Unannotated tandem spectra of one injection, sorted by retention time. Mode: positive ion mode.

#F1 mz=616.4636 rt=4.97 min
243.9432 70
245.9385 61
246.9211 67
247.9349 73
250.9145 64
267.9412 76
274.9326 75
285.9543 65
287.9478 73
289.9459 80
455.9865 100
477.9831 73
540.0053 61
616.4689 64

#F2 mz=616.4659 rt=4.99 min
117.0898 60
243.9400 61
245.9370 100
247.9329 91
289.9392 60
331.9577 44
393.9698 58
475.9920 90
477.9977 42
540.0044 67
558.0178 43
599.4343 44
600.4381 45
616.4681 96

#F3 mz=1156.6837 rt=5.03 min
184.1682 9
212.1673 18
232.0946 11
425.2369 19
443.2512 12
488.2737 20
538.3303 16
556.3312 20
602.3585 12
669.4220 23
753.4620 13
945.5231 16
946.5207 9
1156.6791 100

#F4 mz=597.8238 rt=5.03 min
117.0902 100
118.0956 24
175.1338 56
176.1374 17
181.9485 8
184.1732 28
233.1724 28
266.9706 10
326.1024 8
408.1971 8
422.2014 8
532.2761 8
583.3292 9
597.8155 86

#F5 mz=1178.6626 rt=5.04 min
212.1692 9
448.9659 11
542.7775 16
749.3629 10
766.9990 10
805.4517 9
891.9806 9
947.5561 13
1047.5891 9
1065.5746 16
1128.1906 10
1131.9651 9
1157.6859 12
1178.6727 100

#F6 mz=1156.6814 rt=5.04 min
338.2138 10
425.2398 20
443.2440 8
488.2718 15
538.3163 11
556.3305 16
557.3438 8
601.3591 13
669.4255 13
670.4242 8
858.4944 10
945.5172 13
1138.6864 8
1156.6754 100

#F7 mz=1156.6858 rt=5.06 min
299.1683 13
407.2308 16
425.2409 16
470.2652 16
557.3472 15
601.3380 19
858.4790 20
859.4979 13
945.5140 23
945.5580 15
1114.1029 14
1138.6792 13
1152.1113 16
1156.6708 100

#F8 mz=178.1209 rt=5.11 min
91.0568 10
119.0506 14
171.0036 8
178.1245 100

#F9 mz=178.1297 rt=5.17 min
91.0549 30
114.9730 27
116.0074 44
117.9331 18
119.0479 100
144.0343 26
152.9516 24

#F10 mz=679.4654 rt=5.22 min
115.9516 6
277.0536 7
283.0960 6
322.9949 6
341.1658 9
389.0455 6
542.0027 11
565.2178 6
580.9084 8
597.8594 5
643.0896 6
660.0117 7
676.5180 12
679.4572 100

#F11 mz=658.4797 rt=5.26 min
117.0895 100
118.0944 9
135.1081 10
175.1320 55
233.1765 53
234.0430 8
254.9079 11
291.2136 30
322.7665 8
329.0637 8
349.2632 22
567.4219 10
653.9935 8
658.4835 21

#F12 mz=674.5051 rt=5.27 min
99.9866 12
115.0739 12
117.0923 46
175.1362 31
255.1567 14
273.2148 11
349.2573 14
353.0203 15
473.0183 12
553.2422 14
657.4827 28
658.4841 32
659.4969 11
674.5115 100

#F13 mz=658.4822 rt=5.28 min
101.0929 6
117.0897 100
118.0945 14
135.1046 10
175.1017 5
175.1332 66
176.1404 23
233.1748 47
291.2176 17
349.2596 11
407.2964 7
460.4628 6
615.0416 6
636.7935 8

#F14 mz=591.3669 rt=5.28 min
261.0721 10
266.8138 9
341.1067 9
352.7820 7
358.1563 13
422.8704 7
480.9794 8
487.3201 13
539.0239 7
545.3650 21
547.3683 6
548.3608 7
551.8237 9
591.3737 100

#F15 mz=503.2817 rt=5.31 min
87.0450 8
142.9480 7
180.9894 9
240.2328 9
263.8543 9
267.1804 7
324.8873 8
385.0549 8
399.2378 15
433.1945 10
439.2289 10
461.5186 7
478.1383 7
503.2860 100

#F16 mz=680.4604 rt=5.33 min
162.9972 4
281.8754 5
293.2293 5
369.0274 4
489.4345 6
524.7698 8
548.1140 7
595.4180 6
623.0142 5
625.9904 4
636.1183 5
636.5457 5
678.5020 5
680.4655 100

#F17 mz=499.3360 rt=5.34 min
87.0443 100
117.0483 6
117.0833 6
203.1309 15
204.1259 6
221.1398 6
234.1363 5
399.2211 7
453.2994 5
457.2665 8
458.2775 5
471.5195 6
481.2848 5
499.3287 15

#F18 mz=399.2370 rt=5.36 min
133.9690 26
167.0615 8
206.9123 8
213.0571 11
216.9743 8
247.9318 11
305.9802 12
312.1756 14
331.0686 11
347.0039 9
376.0100 9
377.0030 8
377.9976 10
399.2354 100

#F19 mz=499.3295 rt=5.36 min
83.0486 16
87.0428 100
145.0976 23
203.1311 46
240.0199 17
261.1689 52
262.8851 12
391.0129 15
412.1725 11
425.2474 22
457.2794 51
458.2787 15
462.8216 13
481.2987 13

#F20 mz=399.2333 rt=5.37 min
82.9456 10
133.9736 14
165.0046 8
226.1037 10
356.9934 9
366.9991 23
375.9626 8
377.0042 21
377.4452 9
377.9943 9
395.1207 8
397.2264 9
397.3293 26
399.2380 100

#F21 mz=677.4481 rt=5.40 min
80.9485 9
117.0886 8
210.9962 9
217.0136 8
331.1874 8
527.0380 9
651.0201 7
656.0610 7
659.0419 8
664.2211 8
668.8267 10
675.0920 8
675.4985 13
677.4429 100

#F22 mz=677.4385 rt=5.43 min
89.0596 11
128.9637 8
255.1961 7
298.0567 10
349.2687 9
492.0930 9
525.2956 7
529.9482 6
614.8602 9
647.0145 9
661.6385 8
674.6073 7
675.3759 7
677.4461 100

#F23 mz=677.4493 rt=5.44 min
102.0540 4
104.9924 4
127.0356 5
233.1763 4
260.9532 5
301.2098 5
394.9983 4
441.0464 4
476.9861 4
612.0544 4
615.9578 4
655.0071 5
675.5137 4
677.4464 100

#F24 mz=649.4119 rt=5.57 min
80.9451 5
117.0921 6
199.0525 7
240.2687 7
319.0364 7
419.1850 7
470.2288 8
471.1625 7
475.9295 8
576.6943 6
603.4135 9
613.0511 8
643.8268 8
649.4148 100

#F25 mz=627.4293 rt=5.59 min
87.0417 6
125.9901 9
184.0031 5
247.9361 6
274.9388 9
330.9574 6
457.9912 5
542.0128 6
622.0294 5
622.9245 5
623.0192 7
624.0332 100
625.0421 20
625.2471 12

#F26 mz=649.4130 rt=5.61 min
178.1147 6
181.0103 5
291.0389 5
312.8864 5
454.3132 6
457.9894 4
602.4089 5
603.4155 19
604.0222 4
604.4130 10
605.0324 5
615.8457 7
625.9787 4
649.4183 100

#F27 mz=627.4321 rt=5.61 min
117.0886 16
145.0822 8
185.9469 7
245.9439 12
250.9880 8
288.9421 8
336.2285 8
389.1833 7
409.0221 9
477.9859 8
593.9935 7
624.0307 100
624.4774 7
625.0422 23

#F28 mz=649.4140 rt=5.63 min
283.0126 9
294.0115 7
297.2100 10
334.9536 8
456.1153 7
476.6555 10
539.8135 9
545.3810 8
547.1594 6
555.0755 8
555.1989 9
573.3599 7
604.4111 14
649.4144 100

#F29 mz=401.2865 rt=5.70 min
130.0731 10
151.9895 13
159.9578 8
160.0911 8
177.9833 8
229.9194 9
247.9353 8
263.0649 9
304.9211 10
308.8630 11
377.0011 10
399.2548 12
399.2768 14
401.2826 100

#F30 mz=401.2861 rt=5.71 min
115.9632 19
118.9616 13
133.1049 10
155.0891 10
191.9583 9
222.9835 9
246.9198 11
247.9357 9
309.1671 9
357.0025 17
367.0007 15
378.0019 9
399.2372 9
401.2880 100

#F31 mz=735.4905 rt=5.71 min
99.0425 5
116.0792 8
199.0327 7
274.0439 6
342.9700 5
375.0158 6
387.0290 5
455.0304 5
472.9977 6
473.9754 6
610.0194 7
625.0189 6
732.5532 10
735.4875 100

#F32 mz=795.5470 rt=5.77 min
113.9642 7
283.0520 5
320.1666 6
323.0454 7
413.2408 7
451.0397 5
457.9889 6
505.3404 5
687.9649 5
708.4052 5
729.9387 8
753.0184 5
761.0428 5
795.5486 100

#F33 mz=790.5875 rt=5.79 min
111.0788 17
117.0918 48
175.1302 14
215.1242 14
273.0091 13
290.9261 17
388.8118 16
404.0139 20
413.8501 18
437.9965 17
688.2517 18
737.4964 18
774.5690 19
790.5937 100

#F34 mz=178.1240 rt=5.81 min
91.0552 15
119.0478 39
122.0201 10
153.9565 6
158.9626 7
178.1210 100

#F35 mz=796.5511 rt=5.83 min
99.0807 2
136.1184 2
233.1775 2
266.8583 2
418.7646 3
471.0156 2
499.9931 2
545.6292 3
623.2582 2
666.8892 2
751.1707 2
785.2158 2
794.7214 2
796.5485 100

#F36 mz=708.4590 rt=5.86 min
115.0747 12
143.0398 14
264.8513 9
306.9303 8
308.1358 12
411.0407 8
459.2526 13
579.0375 8
582.9135 7
591.3615 8
661.4581 12
663.4195 10
683.0392 11
708.4545 100

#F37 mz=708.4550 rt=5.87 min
195.0607 79
206.9821 90
217.1636 97
219.1440 100
307.0376 77
481.0975 72
507.0800 77
582.0358 59
619.3873 62
625.2396 54
663.4075 54
664.0225 54
666.6942 82
670.7138 90

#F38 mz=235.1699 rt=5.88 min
113.9636 6
151.9077 6
154.9830 6
176.1064 6
179.1045 12
190.1522 7
192.9435 8
233.1879 4
235.1716 100

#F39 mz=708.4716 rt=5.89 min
87.0515 58
88.0741 85
88.1104 75
160.0266 50
175.1048 62
241.1113 100
365.1858 80
431.1864 52
531.2956 67
532.0631 55
553.5508 52
617.0341 58
648.8527 55
661.3848 60

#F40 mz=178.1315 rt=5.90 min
91.0525 68
118.9657 22
119.0489 100
135.9440 20
155.9297 27

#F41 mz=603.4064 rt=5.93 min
153.0931 6
256.2606 6
339.1582 7
371.2009 6
429.3264 4
547.1740 5
552.4903 8
562.1437 8
572.1116 4
597.0427 8
603.4117 100

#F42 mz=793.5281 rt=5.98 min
115.0574 11
130.1050 7
159.1024 7
433.2195 7
562.4580 8
650.4616 7
715.4926 9
730.9664 7
752.2644 8
754.9388 8
759.6207 7
765.9792 9
791.6172 9
793.5301 100

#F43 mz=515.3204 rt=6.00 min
120.0822 6
172.1189 7
205.1295 9
216.9622 8
235.9661 9
269.1579 5
291.1935 5
353.2300 12
398.0250 8
411.2833 6
439.9687 8
470.0217 9
513.5649 7
515.3181 100

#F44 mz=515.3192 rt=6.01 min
115.0720 8
157.1226 5
248.8764 6
248.9961 7
330.2198 6
353.2300 6
355.1910 6
411.2772 6
418.0302 8
459.2877 8
490.2624 5
490.7422 6
513.3616 10
515.3203 100

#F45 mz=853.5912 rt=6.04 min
125.0328 3
285.0083 3
337.1577 5
581.0132 3
591.8431 6
659.0047 3
722.9951 3
785.1390 4
828.0986 4
830.0076 3
849.6547 4
850.5948 5
851.5562 6
853.5921 100

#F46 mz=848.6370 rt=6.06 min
117.0910 15
118.0945 26
160.9022 16
175.1321 13
201.1236 15
691.1948 11
698.8412 14
752.9897 13
757.5527 14
788.0782 13
832.6101 13
834.5660 18
846.4406 14
848.6326 100

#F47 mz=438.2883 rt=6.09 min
115.0727 11
186.1270 17
250.9890 8
312.2639 9
390.2472 8
417.2411 10
419.1723 7
438.2895 100

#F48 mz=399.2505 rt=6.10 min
101.0952 26
113.9614 11
115.9600 16
147.1194 10
199.0724 63
253.0071 12
296.3000 10
299.1668 100
300.1691 24
325.9905 12
368.0065 11
376.9970 10
378.0019 10
399.2531 91

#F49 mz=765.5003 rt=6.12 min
89.0567 7
184.0168 6
213.0274 8
226.8631 10
237.0127 9
248.1359 11
371.2372 7
402.0030 7
421.2446 14
567.3607 7
578.3049 8
657.0410 7
679.4878 9
765.4990 100

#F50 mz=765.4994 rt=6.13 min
87.0435 5
139.0163 7
294.3518 9
397.2326 5
421.2527 7
525.0054 4
581.6651 9
590.7122 6
597.0360 7
600.5584 9
726.9005 4
744.0878 4
763.4128 8
765.4927 100

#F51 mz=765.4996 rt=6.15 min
86.0946 9
117.0894 7
122.0989 7
125.0174 6
213.1103 6
274.9860 6
476.3214 6
585.3463 6
595.1782 6
706.0185 6
719.4940 19
722.0208 6
761.5289 10
765.4996 100

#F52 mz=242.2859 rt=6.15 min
85.1021 20
97.1198 8
113.1344 8
156.9791 10
192.9813 5
242.2871 100

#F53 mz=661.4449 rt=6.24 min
190.1585 7
191.9790 6
227.2011 8
228.2037 4
261.1357 5
269.7683 7
293.1543 7
385.1424 4
407.0491 5
545.0997 6
599.2974 5
620.0664 6
658.4745 6
661.4510 100

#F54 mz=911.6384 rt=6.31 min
117.0916 71
296.1263 66
341.1967 71
361.1827 82
488.9005 63
701.2856 63
712.9623 63
727.4670 58
806.3548 58
813.0225 66
869.0383 58
881.3649 58
900.1891 100
908.5720 66

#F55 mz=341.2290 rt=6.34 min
95.0815 4
158.9168 6
170.1576 5
272.6950 9
280.9245 6
281.9034 5
336.8447 11
341.2285 100

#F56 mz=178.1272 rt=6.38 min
119.0505 25
178.1232 100

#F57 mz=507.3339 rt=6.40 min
99.9881 7
112.0456 6
185.0596 8
185.0804 8
215.0903 7
257.1557 9
375.9977 7
381.8037 7
421.2371 12
472.2125 6
481.8218 6
507.3304 100

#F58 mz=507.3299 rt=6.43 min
210.9570 5
242.2947 11
333.2212 5
376.8597 4
389.2025 5
390.9840 4
428.3118 5
449.2431 5
454.1675 5
481.9832 7
491.8931 6
504.1581 5
507.3347 100

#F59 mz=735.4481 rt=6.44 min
168.0765 11
215.1366 4
389.2698 4
421.2326 4
473.2373 5
545.1733 5
547.3323 4
631.4031 9
689.4393 10
690.4393 5
731.5090 5
732.5192 5
733.3879 6
735.4525 100

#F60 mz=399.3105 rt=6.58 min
87.9886 7
89.0595 9
99.1133 9
115.0775 7
115.9631 8
133.1054 8
167.1445 8
229.9252 9
347.0029 7
356.9997 8
368.0047 9
379.3086 10
397.2937 9
399.3098 100

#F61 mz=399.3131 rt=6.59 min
83.0829 9
108.9571 9
115.9617 11
133.9660 19
144.0035 6
152.9470 7
203.1578 5
230.9668 8
234.0320 9
366.9901 7
379.3109 6
397.2498 5
397.3080 10
399.3091 100

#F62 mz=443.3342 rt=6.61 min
166.0947 4
223.0809 5
226.9757 3
291.2384 6
300.8671 4
307.1824 4
359.1895 5
404.8177 3
441.2622 6
441.3180 3
443.3354 100

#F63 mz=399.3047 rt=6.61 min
81.0699 94
119.9544 70
156.0557 79
168.9969 73
174.9957 73
181.0038 88
201.9757 88
217.0972 70
263.9237 91
295.9816 67
306.2568 88
335.3001 100
371.7568 88
397.3350 73

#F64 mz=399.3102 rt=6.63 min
99.9838 4
275.9300 6
309.1844 6
346.9981 9
354.7555 6
379.3145 6
381.8916 12
397.2261 5
397.3235 5
399.3086 100

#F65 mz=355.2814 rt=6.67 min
83.0867 8
89.0408 5
97.1038 6
98.1040 4
121.0685 4
131.0881 4
139.0801 6
175.1542 6
195.2149 7
227.2192 5
313.2902 8
331.3059 20
349.3148 10
355.2844 100

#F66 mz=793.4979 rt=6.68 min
132.0674 5
164.9306 5
177.1127 8
401.2132 6
631.6409 7
635.2130 6
689.4713 6
747.4705 13
748.5023 21
749.4827 5
766.4842 5
790.5938 6
791.5909 5
793.4937 100

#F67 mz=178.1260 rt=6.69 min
119.0494 17
135.9482 7
158.9572 4
178.1232 100

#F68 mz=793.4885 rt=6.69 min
87.0447 9
133.0912 4
173.0010 4
399.3029 6
487.3220 4
524.9093 8
575.0082 4
747.4863 11
748.4926 12
750.5217 4
772.3696 5
774.0718 4
790.5807 5
793.4965 100

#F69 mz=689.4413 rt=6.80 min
226.9294 7
244.2907 8
351.9456 6
399.2218 8
417.2399 5
586.4077 7
588.3993 6
640.9427 7
643.4159 6
644.4501 8
650.1558 5
686.2607 6
686.5010 18
689.4437 100

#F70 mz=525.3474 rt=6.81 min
100.0782 6
132.1023 6
186.1259 7
243.2797 7
244.1706 9
268.9357 12
274.2056 10
304.8089 7
316.7869 6
327.2013 7
508.3136 9
509.4039 17
510.4113 16
525.3510 100

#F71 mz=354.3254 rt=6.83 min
75.0269 29
78.0062 17
93.0375 20
100.1181 15
149.1001 18
162.0796 22
177.1635 23
179.0533 25
181.2000 25
253.2912 16
313.2939 15
331.2622 30
331.3020 100

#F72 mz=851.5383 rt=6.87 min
201.1297 11
205.1257 9
281.1759 7
299.2557 8
319.0128 6
383.2589 5
546.3740 5
620.4211 5
748.4850 6
761.5355 6
805.5276 33
833.2256 8
849.3547 5
851.5303 100

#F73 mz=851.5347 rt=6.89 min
87.0207 5
87.0445 4
149.0955 5
286.1636 5
320.9817 4
389.0225 4
448.1232 6
472.2147 5
805.5353 14
806.5328 13
829.6865 5
847.5761 10
848.5900 6
851.5318 100

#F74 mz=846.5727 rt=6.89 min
87.0461 42
227.0893 18
353.2657 13
357.1923 13
407.2988 12
413.2782 13
468.2453 21
677.7156 9
805.5292 33
837.5292 10
846.5728 100

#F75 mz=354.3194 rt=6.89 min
75.0268 60
103.0565 22
113.0801 39
117.0691 27
272.8724 25
285.9789 23
307.1982 34
313.2983 51
330.9294 23
331.3015 100
332.3038 41
333.3121 28
342.9376 25
349.3149 53

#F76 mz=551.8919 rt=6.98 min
117.0927 100
143.0681 36
178.1405 54
183.9844 39
190.9252 36
192.9441 48
345.1868 43
434.6934 34
493.2835 46
511.1264 32

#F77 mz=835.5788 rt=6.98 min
121.0275 6
151.0300 11
217.1065 6
311.2011 5
536.3062 9
626.9565 9
679.4582 5
701.1864 9
707.2739 5
764.3112 8
771.9828 5
793.5345 6
804.4377 8
835.5773 100

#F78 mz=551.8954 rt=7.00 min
99.0813 83
117.0940 59
117.1140 52
175.1356 71
186.1218 100
313.2315 41
349.2450 57
354.0263 48
372.1037 43
390.4656 52
488.3227 48
534.2712 47
537.4010 43
548.3685 43

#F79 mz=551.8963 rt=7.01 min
81.0261 36
117.0929 100
149.0622 32
173.0437 49
175.1334 97
186.1245 82
215.1460 43
233.1785 58
271.0555 44
313.2950 50
340.9047 38
373.3040 25
475.5342 29
525.3862 33

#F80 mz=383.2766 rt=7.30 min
102.1279 8
133.0522 9
135.0474 8
158.0344 7
219.8736 7
240.1995 10
273.1792 8
290.2218 6
302.7433 13
338.3566 11
381.3250 6
381.3575 9
383.2778 100

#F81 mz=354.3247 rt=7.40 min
95.0162 7
117.0722 11
131.0892 14
147.0873 9
207.1054 8
220.2197 9
235.1688 7
313.2458 13
313.2894 15
314.2909 11
331.2671 9
331.3031 100
332.3018 11
351.3055 7

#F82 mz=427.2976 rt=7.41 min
90.9759 65
131.0332 69
159.0100 82
163.0598 57
284.8087 65
336.3221 51
337.3060 45
380.1056 57
390.3479 45
425.3152 100

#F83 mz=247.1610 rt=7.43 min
124.0870 100
125.0888 11
148.0903 12
166.1134 7
172.0769 7
191.0925 8
192.1784 6
206.1506 11
247.1584 6

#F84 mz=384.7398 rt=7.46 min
196.1289 69
240.2061 46
263.1432 46
338.3414 100
345.2369 63

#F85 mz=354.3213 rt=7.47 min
99.0626 11
127.0997 12
139.1490 10
233.7507 16
293.8752 9
310.3183 9
313.2912 44
331.2988 100
331.8842 9
332.3134 30
333.3024 9
349.3124 28
349.8231 11
354.3243 61

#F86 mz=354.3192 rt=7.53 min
76.0294 7
95.0149 13
117.0688 8
131.0898 10
147.0853 13
252.2215 7
285.2801 7
313.2914 17
314.2979 7
331.3040 100
332.3009 12
333.3072 7
349.3121 17
354.3199 52

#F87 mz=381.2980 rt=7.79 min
121.0984 8
145.0821 7
162.9008 5
163.1505 9
321.3123 9
322.1035 4
329.1082 4
338.3417 23
361.3108 8
362.8704 6
366.9054 5
379.2940 5
381.2933 100

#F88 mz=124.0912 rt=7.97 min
123.0918 7
123.1155 5
124.0360 10
124.0876 100

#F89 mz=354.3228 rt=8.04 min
75.0247 9
76.0236 10
95.0156 25
117.0731 18
131.0897 19
137.0830 8
163.1128 10
223.0678 11
245.2438 11
313.2907 36
331.3043 100
332.3011 20
338.2672 8
354.3223 36

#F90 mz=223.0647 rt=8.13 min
137.9631 26
149.1280 27
152.0150 27
155.9709 34
156.9831 46
175.9725 26
198.9876 21
200.9723 90
207.0296 33
208.0451 20
208.2235 33
209.0091 65
210.0042 27
223.0619 100

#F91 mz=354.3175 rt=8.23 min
77.0058 29
93.0347 14
95.0163 18
113.0309 10
117.0733 19
131.0910 14
147.0839 24
310.3156 11
313.2889 23
331.3036 100
332.3048 41
349.3099 32
350.3180 13
354.3174 58

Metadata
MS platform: maXis
Study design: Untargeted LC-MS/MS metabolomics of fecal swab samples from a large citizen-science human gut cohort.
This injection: run type: blank
Data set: AmericanGut3K dataset
